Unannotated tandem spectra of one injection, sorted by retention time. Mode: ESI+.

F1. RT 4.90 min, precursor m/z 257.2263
257.2258 100
175.1478 46
201.1634 42
95.0858 38
109.1013 33
161.1321 29
135.1166 28
147.1165 24
149.1322 24
81.0702 24
107.0856 16
121.1011 16
187.1480 14
105.0700 13

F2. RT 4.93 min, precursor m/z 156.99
115.9642 100
74.9381 31
125.0026 24
133.9746 22
106.9922 17
92.9484 12
97.0079 7
78.9975 3

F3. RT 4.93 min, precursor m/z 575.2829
575.2787 100
421.1472 89
377.1207 33
455.3344 15
403.1358 11
280.9541 7
555.7512 7
288.2328 7
128.0506 6
169.8203 6

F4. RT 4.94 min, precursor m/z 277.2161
93.0702 100
107.0857 76
121.1012 68
81.0703 65
135.1167 58
277.2157 55
79.0546 54
67.0547 48
95.0858 47
109.1011 36
133.1010 35
149.1322 35
55.0549 31
69.0703 30

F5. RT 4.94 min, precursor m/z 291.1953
71.0860 100
99.0806 75
291.1954 43
193.1224 34
151.1115 32
107.0494 22
95.0857 22
175.1117 22
107.0855 20
245.1895 19
135.0803 19
81.0702 19
79.0545 18
95.0494 17

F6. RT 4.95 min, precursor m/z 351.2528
147.1167 100
161.1322 86
259.2054 75
149.1321 59
119.0855 51
93.0701 47
135.1167 47
121.1012 47
81.0703 46
133.1010 45
95.0858 43
241.1952 38
159.1167 37
105.0701 37

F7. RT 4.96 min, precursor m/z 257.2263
257.2259 100
201.1635 43
175.1480 39
95.0858 37
109.1013 29
161.1322 29
135.1167 25
81.0703 23
147.1165 20
149.1323 20
121.1012 16
105.0700 14
107.0857 13
119.0855 11

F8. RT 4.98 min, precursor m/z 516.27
516.2651 100
487.2637 27
488.2697 10
236.1487 8
80.0409 6
255.8246 5
183.1148 5

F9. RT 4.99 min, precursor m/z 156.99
115.9642 100
74.9381 29
125.0026 21
133.9746 20
106.9922 16
92.9484 11
97.0079 6

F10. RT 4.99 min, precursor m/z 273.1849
187.1116 100
185.0960 49
161.0959 44
147.0802 35
255.1738 32
173.0960 26
199.1116 23
83.0859 20
215.1421 18
55.0549 17
121.0649 15
273.1871 15
189.1270 15
201.1270 13

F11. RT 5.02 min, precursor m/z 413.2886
413.2878 100
329.0856 3
81.0703 3
107.0859 2
67.0547 2
286.0850 2
108.9531 2
69.0707 1
382.0309 1
82.9286 1
133.1004 1
121.0809 1
71.0950 1

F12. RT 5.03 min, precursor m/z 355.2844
81.0703 100
95.0858 99
71.0860 86
57.0705 79
69.0704 52
109.1014 51
67.0548 49
83.0860 46
97.1015 38
85.1016 28
155.1429 27
55.0549 26
123.1170 26
141.1271 25

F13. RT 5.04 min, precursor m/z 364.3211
91.0546 100
256.2632 54
272.2581 32
364.3208 26
242.2476 13
88.0760 8
118.0866 5
102.0917 4
254.2473 3
259.2058 3

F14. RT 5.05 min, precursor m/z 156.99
115.9643 100
74.9381 32
125.0026 21
133.9746 20
106.9923 17
92.9485 10
97.0079 8

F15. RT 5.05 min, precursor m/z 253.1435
220.1093 100
165.0910 61
207.1379 33
235.1328 31
193.0859 29
178.0624 15
192.0780 13
204.1143 13
182.0936 13
205.0857 7
221.1129 7
183.1015 6
152.0832 5
151.0754 4

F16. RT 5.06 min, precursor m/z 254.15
220.1095 100
165.0911 65
207.1381 32
221.1129 29
193.0859 28
235.1329 28
178.0625 15
182.0938 13
166.0945 13
192.0782 13
205.0862 12
204.1146 11
236.1364 10
208.1415 10

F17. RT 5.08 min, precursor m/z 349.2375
145.1011 100
81.0703 90
67.0548 82
95.0860 79
93.0703 74
119.0858 74
131.0854 72
107.0859 68
105.0700 67
133.1012 67
159.1168 67
79.0547 60
147.1168 58
121.1015 50

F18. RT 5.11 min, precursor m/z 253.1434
220.1093 100
165.0909 60
235.1326 34
207.1378 30
193.0859 28
178.0621 13
182.0937 12
192.0781 11
204.1147 10
64.0566 8
221.1125 8
205.0857 8
183.1013 7
179.1063 5

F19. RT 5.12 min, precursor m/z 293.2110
293.2107 100
215.1428 87
233.1535 48
187.1481 42
145.1010 39
159.1164 36
275.2004 36
133.1011 34
107.0857 29
121.1012 29
147.1168 28
81.0703 27
93.0704 25
95.0856 25

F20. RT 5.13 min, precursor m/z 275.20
275.2003 100
133.1011 78
105.0701 77
147.1168 70
119.0857 65
81.0704 48
91.0547 48
95.0860 36
93.0702 33
159.1165 33
131.0856 32
145.1013 31
107.0858 31
79.0547 25

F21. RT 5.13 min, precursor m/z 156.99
115.9642 100
74.9380 32
133.9746 21
125.0025 20
106.9921 15
92.9484 11
97.0079 7
142.0778 3

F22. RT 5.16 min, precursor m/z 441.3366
95.0858 100
137.1323 97
81.0703 70
123.1169 49
109.1013 41
215.1427 19
121.1012 19
199.1478 15
135.1167 15
149.1324 15
69.0704 15
85.0652 14
107.0856 13
57.0705 12

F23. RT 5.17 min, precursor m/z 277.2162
93.0701 100
135.1167 87
107.0856 82
121.1012 71
81.0703 64
79.0546 57
95.0858 51
149.1323 41
67.0548 40
277.2157 37
69.0704 29
133.1011 28
109.1012 27
119.0855 27

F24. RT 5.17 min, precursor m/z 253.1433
220.1091 100
165.0909 73
207.1376 40
235.1326 35
193.0854 32
63.9379 26
192.0778 15
182.0934 15
178.0621 14
204.1138 14
179.1064 11
63.9416 9
183.1009 5
95.0858 5

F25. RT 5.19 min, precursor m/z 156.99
115.9642 100
74.9381 30
133.9746 20
125.0025 17
106.9922 13
92.9484 11
97.0079 5

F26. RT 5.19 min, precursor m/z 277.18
137.0596 100
135.1168 54
93.0702 47
121.1013 40
107.0857 34
81.0703 33
79.0547 23
95.0858 23
149.1323 21
67.0548 16
69.0705 11
111.0442 11
133.1012 10
83.0859 10

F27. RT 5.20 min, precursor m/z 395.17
98.0967 100
311.1169 54
182.1539 16
57.0705 4
312.1202 3

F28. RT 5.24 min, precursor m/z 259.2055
159.1166 100
173.1322 67
133.1010 41
185.1322 38
131.0854 35
117.0699 34
171.1165 24
199.1479 19
129.0697 16
105.0701 16
145.1011 13
143.0854 13
259.2053 11
157.1008 10

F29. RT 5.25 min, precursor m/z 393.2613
98.0968 100
311.1169 59
393.2611 57
182.1541 15

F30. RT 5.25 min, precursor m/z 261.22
93.0702 100
107.0857 76
121.1012 69
81.0703 61
79.0547 58
95.0858 56
135.1168 53
67.0548 44
261.2208 43
149.1323 36
243.2107 34
145.1011 29
159.1167 27
163.1479 26

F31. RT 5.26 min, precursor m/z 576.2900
403.1363 100
404.1391 29
385.1269 4

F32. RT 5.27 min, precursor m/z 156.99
115.9642 100
74.9380 30
133.9745 21
125.0025 18
106.9921 14
92.9484 11
97.0079 6
78.9974 3

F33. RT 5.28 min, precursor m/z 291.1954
95.0494 100
67.0548 68
131.0855 53
57.0341 49
81.0704 44
93.0701 40
105.0702 38
119.0856 37
145.1015 36
91.0546 35
147.0805 34
117.0698 33
95.0859 32
109.0650 30

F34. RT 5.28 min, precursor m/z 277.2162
135.1167 100
93.0702 96
121.1012 87
107.0857 65
149.1323 59
81.0703 52
79.0547 46
95.0858 38
277.2158 32
67.0548 28
133.1011 22
69.0704 22
109.1013 18
163.1479 16

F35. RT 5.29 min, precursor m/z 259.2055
159.1167 100
173.1324 67
133.1011 41
185.1324 36
117.0700 35
131.0855 34
171.1167 26
199.1481 20
105.0701 18
143.0854 15
129.0699 14
241.1949 13
259.2058 13
157.1011 11

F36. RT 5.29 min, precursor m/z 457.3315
187.1481 100
191.1428 91
147.1169 84
119.0855 52
201.1642 50
133.1010 44
175.1478 42
95.0858 41
145.1014 40
121.1011 39
135.1166 35
173.1325 35
131.0853 32
107.0860 32

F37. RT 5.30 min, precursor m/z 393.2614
187.1479 100
393.2611 66
149.0232 64
201.1636 59
119.0858 53
95.0858 51
107.0857 50
199.1483 49
145.1010 43
105.0699 42
173.0959 38
121.1011 35
173.1327 31
185.1321 30

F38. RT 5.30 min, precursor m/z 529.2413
385.1252 100
529.2401 58
341.1359 19
386.1288 8

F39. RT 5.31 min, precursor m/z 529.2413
385.1255 100
529.2407 58
386.1293 35
341.1362 17
342.1404 8

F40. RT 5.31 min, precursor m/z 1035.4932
529.2407 100
385.1255 44
530.2440 11
341.1357 11
386.1290 4

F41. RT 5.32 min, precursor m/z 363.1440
147.0803 100
193.0860 69
213.0905 62
185.0959 61
137.0598 61
231.1016 50
159.0803 49
163.0755 45
69.0341 42
97.0652 42
95.0496 41
109.0649 41
175.0753 41
225.1277 38

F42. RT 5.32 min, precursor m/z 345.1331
147.0804 100
175.0752 97
253.1217 93
225.1269 76
159.0802 73
185.0959 65
185.0598 62
281.1170 58
95.0495 57
173.0598 56
203.0695 56
263.1073 56
121.0650 55
213.0913 54

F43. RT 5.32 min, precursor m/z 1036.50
529.2407 100
385.1255 51
530.2440 41
386.1289 15
341.1357 12
342.1378 3

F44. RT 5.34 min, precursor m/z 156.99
115.9642 100
74.9381 31
133.9746 21
125.0026 15
106.9922 12
92.9485 11
97.0079 5

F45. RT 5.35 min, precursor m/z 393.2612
393.2606 100
149.0229 13
281.1365 5
308.2372 4
150.0264 4
163.0030 3
71.0859 3
164.8579 3
115.0365 3
327.3325 3
359.2047 3
207.0221 3
251.8460 3
112.9112 3

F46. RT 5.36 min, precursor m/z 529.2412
385.1254 100
529.2403 63
341.1358 21
238.1225 17
292.0954 9
386.1284 8
161.0966 5
303.0655 5
54.9177 4

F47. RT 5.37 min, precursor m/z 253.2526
71.0861 100
57.0706 84
81.0703 61
95.0859 46
85.1016 28
67.0548 26
109.1014 22
141.1273 16
123.1169 16
69.0705 14
83.0860 12
55.0550 12
97.1015 11
155.1428 8

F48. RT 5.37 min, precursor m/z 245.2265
133.1012 100
245.2263 84
119.0857 68
147.1167 63
95.0859 57
161.1325 55
81.0704 50
121.1013 47
105.0701 42
91.0546 40
175.1479 40
93.0703 36
67.0548 33
109.1014 30

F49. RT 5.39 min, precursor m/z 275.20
133.1012 100
275.2004 79
105.0701 75
91.0546 52
147.1167 48
119.0856 45
81.0703 30
145.1011 30
131.0856 28
95.0859 26
67.0549 22
93.0702 20
159.1168 17
69.0704 16

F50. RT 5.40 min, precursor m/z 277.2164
93.0702 100
135.1167 83
107.0857 70
121.1012 70
79.0546 49
81.0703 48
95.0858 34
149.1323 33
133.1010 29
67.0548 29
277.2157 26
119.0855 23
69.0704 22
105.0700 20

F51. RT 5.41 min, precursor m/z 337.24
181.0835 100
81.0704 5
95.0858 4
217.0920 4
67.0549 3

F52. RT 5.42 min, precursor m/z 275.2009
93.0703 100
133.1013 99
105.0702 87
135.1169 73
107.0859 70
119.0857 66
147.1168 63
79.0548 63
81.0704 63
121.1014 62
275.2006 61
91.0547 55
95.0859 48
67.0549 41

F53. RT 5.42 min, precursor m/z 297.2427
71.0861 100
57.0706 96
81.0703 53
67.0548 34
121.1012 31
141.1274 29
183.1378 29
95.0859 22
123.1169 19
93.0702 16
123.0805 16
69.0704 14
83.0859 12
79.0549 10

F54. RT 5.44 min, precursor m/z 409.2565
321.1677 100
409.2552 15
169.0470 12
281.1363 7
322.1711 7

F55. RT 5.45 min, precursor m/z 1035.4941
529.2416 100
385.1262 58
530.2446 11
386.1299 5

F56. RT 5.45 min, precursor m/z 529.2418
385.1262 100
529.2417 48
386.1298 34
341.1356 6

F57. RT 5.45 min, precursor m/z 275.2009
275.2008 100
133.1014 91
147.1170 90
105.0703 78
119.0858 78
91.0548 52
81.0704 34
95.0861 33
161.1326 31
107.0859 31
159.1169 30
145.1014 28
67.0550 28
93.0704 27

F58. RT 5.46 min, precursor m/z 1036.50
529.2426 100
385.1270 66
530.2461 40
386.1302 18
341.1372 3

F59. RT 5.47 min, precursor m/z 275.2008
133.1013 100
105.0702 87
119.0857 85
93.0703 79
147.1168 70
275.2005 66
81.0704 65
107.0859 62
91.0547 55
121.1014 52
135.1169 51
95.0859 47
67.0549 43
79.0548 43

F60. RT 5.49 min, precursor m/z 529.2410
385.1253 100
529.2410 55
386.1291 13
341.1328 4

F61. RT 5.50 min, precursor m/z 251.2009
125.0963 100
81.0704 84
55.0186 70
67.0549 68
95.0860 67
93.0703 56
55.0550 55
109.1015 54
107.0859 47
121.1014 44
97.1017 42
135.1169 32
69.0705 29
57.0706 28

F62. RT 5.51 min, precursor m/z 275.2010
133.1011 100
275.2004 98
105.0701 83
147.1167 75
119.0856 71
91.0546 51
81.0703 40
145.1010 33
93.0702 32
131.0855 27
95.0858 26
107.0857 26
161.1321 25
67.0548 24

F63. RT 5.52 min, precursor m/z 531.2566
387.1414 100
531.2563 85
343.1507 8
386.1297 6
388.1417 5
431.6893 4
302.2106 4

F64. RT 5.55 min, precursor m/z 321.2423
151.1117 100
193.1585 61
133.1010 51
125.0961 49
71.0498 45
127.1116 43
81.0704 41
109.0651 41
107.0855 40
165.1274 36
69.0339 35
141.0909 33
93.0701 29
123.1171 26

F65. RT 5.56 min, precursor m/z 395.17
98.0967 100
311.1169 55
182.1539 17
312.1200 4
99.1002 3
395.1720 3

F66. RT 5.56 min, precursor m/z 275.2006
119.0856 100
133.1011 91
105.0701 86
275.2005 86
147.1167 75
149.0960 61
81.0704 56
107.0857 56
91.0546 54
93.0702 43
95.0859 43
67.0548 42
145.1010 41
159.1166 36

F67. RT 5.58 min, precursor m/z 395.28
98.0966 100
311.1166 52
395.2763 16
182.1535 15
312.1194 3

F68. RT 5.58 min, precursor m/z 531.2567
387.1411 100
531.2509 91
388.1454 10
343.1479 6

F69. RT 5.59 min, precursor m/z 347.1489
175.0751 100
203.0702 59
97.0651 58
97.0287 56
147.0802 53
159.0804 45
187.1116 43
255.1374 43
227.1428 38
185.0960 37
131.0855 35
171.0800 34
215.1065 32
213.0911 32

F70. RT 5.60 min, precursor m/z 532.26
387.1417 100
532.2588 49
388.1457 30
343.1512 4
387.0916 4

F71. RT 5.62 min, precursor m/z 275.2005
105.0704 100
133.1014 94
275.2011 93
119.0860 88
147.1171 69
91.0548 53
93.0705 46
95.0861 45
81.0705 44
145.1014 39
107.0860 36
67.0550 35
131.0860 31
79.0550 31

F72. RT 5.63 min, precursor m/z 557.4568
81.0704 100
95.0859 90
67.0548 67
119.0856 63
557.4564 56
109.1014 55
133.1011 55
69.0705 53
161.1323 48
105.0701 47
147.1167 46
83.0860 39
93.0702 38
107.0858 37

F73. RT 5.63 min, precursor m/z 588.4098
588.4094 100
560.4146 14
447.3312 5
561.4178 2
474.3439 2
390.2322 1
334.2488 1

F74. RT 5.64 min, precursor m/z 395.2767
98.0967 100
311.1169 58
395.2772 26
182.1537 14
95.0857 5
135.1166 5
312.1205 4
109.1012 4
147.1165 4
81.0701 4
57.0705 4
191.1789 3
133.1011 3
105.0701 3

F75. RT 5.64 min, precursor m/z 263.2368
81.0703 100
95.0858 95
67.0548 64
109.1013 61
93.0701 26
123.1167 25
69.0704 24
121.1012 24
263.2364 23
83.0859 23
133.1011 23
245.2260 23
107.0857 22
57.0706 21

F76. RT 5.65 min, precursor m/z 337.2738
95.0859 100
81.0704 96
67.0549 72
109.1014 56
69.0705 50
83.0860 41
55.0549 29
57.0342 28
123.1169 24
97.1015 24
93.0702 22
107.0857 19
191.0005 17
79.0547 17

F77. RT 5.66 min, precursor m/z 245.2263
161.1322 100
245.2260 93
133.1010 78
121.1012 64
95.0858 59
147.1166 55
81.0703 53
175.1478 50
93.0702 47
119.0857 42
107.0856 36
163.1477 36
67.0547 35
105.0700 32

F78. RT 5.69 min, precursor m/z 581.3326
563.3206 100
57.0705 70
187.0750 69
519.2947 44
95.0858 41
71.0861 37
271.1323 35
85.1015 33
109.1014 25
193.0859 23
205.0857 22
299.1281 20
239.0894 19
67.0547 19

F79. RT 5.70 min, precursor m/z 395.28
98.0969 100
311.1175 58
182.1540 18
395.2780 12
312.1206 5
115.0369 4

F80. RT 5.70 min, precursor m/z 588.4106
588.4107 100
560.4156 16
561.4186 10
447.3314 7
448.3351 3
474.3422 2
334.2471 2
475.3407 1
361.2571 1
562.4228 1
390.2353 1
570.4024 1
503.3223 1
457.3168 1

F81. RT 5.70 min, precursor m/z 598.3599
187.0754 100
57.0707 87
135.0806 85
175.0758 79
95.0496 69
95.0860 65
163.0754 63
271.1334 62
317.1391 60
109.0652 58
177.0909 57
149.0966 56
253.1221 53
159.0807 52

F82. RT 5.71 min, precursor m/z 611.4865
227.1755 100
86.0969 56
199.1806 43
340.2597 22
295.2381 15
267.2431 9
228.1790 6
154.1592 3

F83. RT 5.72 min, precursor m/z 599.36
57.0706 100
187.0751 98
135.0804 70
175.0755 63
71.0861 63
95.0495 63
95.0859 61
163.0755 59
253.1223 52
97.0652 52
149.0961 50
109.0650 48
159.0805 48
271.1328 45

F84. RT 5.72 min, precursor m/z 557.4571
81.0703 100
95.0859 96
67.0548 79
119.0858 62
69.0705 60
557.4556 49
109.1015 44
93.0703 44
105.0702 44
83.0860 37
133.1012 37
175.1483 36
161.1320 33
121.1013 31

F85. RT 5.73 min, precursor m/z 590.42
590.4152 100
561.4175 45
448.3333 15
562.4205 14
475.3441 6
447.3303 5
449.3378 3
335.2498 2
571.3987 2
476.3364 2
334.2458 2
560.4131 2
391.2408 2
504.3237 2

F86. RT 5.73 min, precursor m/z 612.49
227.1754 100
86.0969 60
199.1806 45
340.2596 22
228.1788 17
295.2377 11
267.2429 9
200.1839 8
341.2633 7
154.1587 4
87.0999 4
296.2434 3

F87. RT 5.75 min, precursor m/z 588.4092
588.4095 100
560.4148 14
447.3307 5
561.4194 2
474.3416 2
334.2464 1
379.2690 1
390.2372 1
475.3275 1

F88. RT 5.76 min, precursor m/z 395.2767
395.2769 100
98.0967 69
311.1174 32
182.1539 6
310.7706 3
99.1003 3
174.0115 3

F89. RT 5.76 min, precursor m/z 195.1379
81.0703 100
81.0339 67
93.0702 65
67.0548 57
135.1167 52
95.0858 45
79.0547 35
107.0857 32
133.1010 32
91.0545 30
121.0648 23
83.0496 23
159.1165 23
195.1375 22

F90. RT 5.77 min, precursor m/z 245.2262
161.1323 100
245.2263 100
133.1011 75
121.1012 64
147.1167 62
95.0858 62
81.0703 59
119.0856 54
175.1481 50
93.0702 48
107.0858 41
91.0545 35
67.0548 34
163.1478 34

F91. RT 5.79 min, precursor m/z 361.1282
69.0342 100
315.1232 87
137.0599 77
185.0961 74
241.1224 72
157.1011 68
95.0494 66
269.1169 61
113.0234 58
251.1062 56
213.0907 53
109.0651 49
169.1007 49
143.0856 48

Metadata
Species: Euphorbiaceae
Acquired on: Q-Exactive Plus
Study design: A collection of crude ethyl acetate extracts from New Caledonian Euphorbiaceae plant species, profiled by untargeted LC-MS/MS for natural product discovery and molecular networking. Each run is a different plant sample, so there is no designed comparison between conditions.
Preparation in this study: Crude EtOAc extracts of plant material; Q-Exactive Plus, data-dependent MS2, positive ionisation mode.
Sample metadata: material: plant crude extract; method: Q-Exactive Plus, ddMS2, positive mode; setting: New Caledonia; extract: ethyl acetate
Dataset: New Caledonian Euphorbiaceae part1
